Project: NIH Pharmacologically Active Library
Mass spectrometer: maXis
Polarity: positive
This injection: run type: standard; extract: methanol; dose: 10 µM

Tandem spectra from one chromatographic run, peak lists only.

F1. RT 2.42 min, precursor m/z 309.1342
136.062 → 10000
137.074 → 1940
138.052 → 2289
161.091 → 1642
196.980 → 2140
200.860 → 1741
219.916 → 696

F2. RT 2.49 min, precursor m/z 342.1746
203.092 → 5483
216.102 → 4158
218.123 → 3916
222.890 → 3374
227.097 → 4036
252.113 → 3374
272.123 → 4036
282.116 → 4639
300.123 → 10000
301.126 → 5962

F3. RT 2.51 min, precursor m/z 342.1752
145.070 → 2634
171.046 → 3242
201.096 → 3682
202.093 → 2905
203.098 → 2837
216.103 → 5913
217.104 → 2297
243.094 → 2634
300.123 → 10000
301.131 → 7266

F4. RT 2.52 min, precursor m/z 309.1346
77.095 → 971
119.036 → 1079
131.112 → 1295
136.063 → 10000
137.065 → 1295
167.089 → 1655
176.912 → 1691
202.075 → 2014
251.134 → 1655
301.857 → 1007

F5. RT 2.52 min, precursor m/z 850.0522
299.920 → 4893
320.672 → 5317
348.974 → 5640
417.855 → 4893
431.951 → 5317
464.809 → 5640
656.994 → 5215
675.886 → 7129
808.001 → 10000
808.072 → 5215

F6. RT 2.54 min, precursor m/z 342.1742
140.073 → 2402
188.075 → 2542
201.088 → 2458
216.101 → 3213
243.098 → 5166
282.112 → 2961
300.123 → 10000
301.126 → 3547
302.140 → 2710
342.172 → 2822

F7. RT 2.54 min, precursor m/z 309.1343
91.873 → 2693
111.089 → 2142
112.086 → 2362
115.977 → 2362
119.043 → 2583
136.062 → 10000
137.049 → 1868
146.995 → 1978
169.068 → 2197
264.080 → 1813

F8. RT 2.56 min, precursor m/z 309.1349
69.038 → 1293
110.888 → 1379
119.036 → 1666
120.042 → 1350
136.062 → 10000
137.063 → 2126
176.072 → 1293
193.909 → 1466
234.117 → 1322
260.907 → 1407

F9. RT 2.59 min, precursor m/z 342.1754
118.054 → 2698
164.080 → 2450
197.081 → 2649
203.094 → 4456
216.103 → 4727
243.097 → 6484
272.126 → 3464
282.111 → 4182
300.121 → 10000
301.127 → 4976

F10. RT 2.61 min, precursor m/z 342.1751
201.088 → 2769
216.103 → 9766
225.085 → 2854
227.095 → 2725
243.094 → 5259
244.103 → 3113
272.123 → 3413
282.112 → 2725
300.123 → 10000
301.131 → 9805

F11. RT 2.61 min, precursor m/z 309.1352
78.007 → 732
100.134 → 804
119.036 → 1411
133.877 → 1000
135.886 → 732
136.063 → 10000
137.063 → 1465
165.160 → 804
232.084 → 768
250.897 → 643

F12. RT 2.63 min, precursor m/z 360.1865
165.073 → 4331
171.080 → 4172
189.064 → 3623
202.063 → 3542
215.071 → 4094
241.080 → 4016
243.103 → 4094
253.156 → 3701
283.114 → 4253
300.124 → 10000

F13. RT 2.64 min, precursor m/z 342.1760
171.047 → 2494
173.060 → 2424
187.041 → 2542
201.090 → 2739
216.102 → 3521
225.083 → 2191
243.096 → 4126
282.113 → 3904
300.125 → 10000
301.132 → 7539

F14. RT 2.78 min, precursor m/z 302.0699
123.074 → 926
134.046 → 2444
135.047 → 889
150.090 → 889
160.891 → 944
169.851 → 815
170.024 → 10000
171.021 → 1055
172.022 → 3574
236.039 → 815

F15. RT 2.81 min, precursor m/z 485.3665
102.094 → 4111
149.094 → 3645
184.165 → 10000
302.195 → 3552
322.724 → 3645
365.018 → 4299
383.171 → 2710
410.855 → 2898
424.304 → 3271
485.365 → 3179

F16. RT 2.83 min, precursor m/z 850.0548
134.016 → 4468
134.048 → 4893
304.050 → 4893
326.033 → 4680
337.327 → 6807
364.957 → 4893
547.417 → 4893
696.904 → 5107
775.641 → 4680
808.016 → 10000

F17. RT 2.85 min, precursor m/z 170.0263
64.996 → 920
92.024 → 1035
107.035 → 1793
107.067 → 1426
108.037 → 1218
118.031 → 897
130.007 → 1127
134.047 → 10000
152.061 → 1196
153.003 → 1218

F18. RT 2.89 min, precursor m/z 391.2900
130.073 → 1897
149.024 → 10000
167.035 → 2000
174.039 → 2256
176.979 → 2615
179.069 → 2358
189.081 → 2461
204.902 → 2051
272.970 → 2666
329.178 → 1897

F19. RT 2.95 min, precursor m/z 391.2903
123.112 → 3584
149.024 → 10000
150.026 → 4622
154.090 → 3584
202.103 → 3774
207.957 → 5093
211.915 → 4246
241.176 → 4434
246.157 → 4150
276.900 → 4717

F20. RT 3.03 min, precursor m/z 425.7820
123.120 → 10000
126.061 → 4133
128.108 → 4546
143.095 → 4875
155.011 → 3967
183.114 → 4463
202.101 → 4958
228.120 → 5039
234.172 → 5371
284.690 → 9834

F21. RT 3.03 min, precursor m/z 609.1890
197.070 → 2181
246.132 → 1772
251.144 → 1818
276.024 → 2136
301.076 → 10000
302.067 → 2318
303.086 → 1864
313.711 → 2817
438.862 → 2410
439.943 → 2046

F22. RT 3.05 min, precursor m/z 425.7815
123.116 → 10000
145.046 → 5498
163.151 → 4700
166.159 → 4700
180.853 → 5601
184.133 → 5498
202.110 → 8398
217.031 → 4099
245.146 → 4700
271.164 → 4500

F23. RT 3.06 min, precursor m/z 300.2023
99.045 → 4807
100.050 → 4712
103.087 → 4712
105.071 → 5386
118.895 → 4424
145.051 → 5000
159.066 → 10000
159.089 → 5190
170.082 → 5288
216.120 → 5576

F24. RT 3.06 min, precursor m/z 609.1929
127.038 → 1335
149.148 → 1267
187.023 → 1610
230.933 → 1267
275.828 → 1438
286.048 → 1815
301.070 → 10000
310.125 → 1952
401.932 → 1199
408.854 → 1747

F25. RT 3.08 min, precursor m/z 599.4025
102.092 → 3430
115.044 → 4509
123.120 → 10000
184.168 → 6177
244.137 → 4314
298.203 → 5000
320.964 → 4019
376.944 → 3235
385.265 → 3235
468.791 → 3333

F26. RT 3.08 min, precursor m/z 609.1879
57.894 → 1796
258.044 → 1748
286.046 → 2233
290.913 → 2185
301.071 → 10000
302.077 → 2717
303.087 → 3010
338.029 → 1796
373.174 → 1796
465.097 → 1893

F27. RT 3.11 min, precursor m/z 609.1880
102.091 → 1722
129.060 → 1648
258.188 → 1536
286.045 → 3445
301.072 → 10000
302.108 → 2059
334.726 → 2059
341.974 → 1722
402.055 → 1498
526.361 → 1722

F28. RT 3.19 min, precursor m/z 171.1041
92.051 → 2500
108.066 → 3171
116.931 → 2561
120.045 → 10000
120.065 → 4146
132.046 → 2622
137.074 → 2866
147.081 → 2683
148.092 → 2683
169.079 → 2927

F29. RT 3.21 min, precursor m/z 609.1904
123.122 → 967
150.859 → 774
153.023 → 759
164.009 → 699
276.338 → 848
286.049 → 1503
301.070 → 10000
302.072 → 1384
303.077 → 923
330.085 → 714

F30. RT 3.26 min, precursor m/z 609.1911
126.984 → 582
211.843 → 559
245.146 → 547
258.057 → 1036
286.050 → 1060
287.041 → 1036
301.071 → 10000
302.074 → 1735
315.868 → 582
453.805 → 594
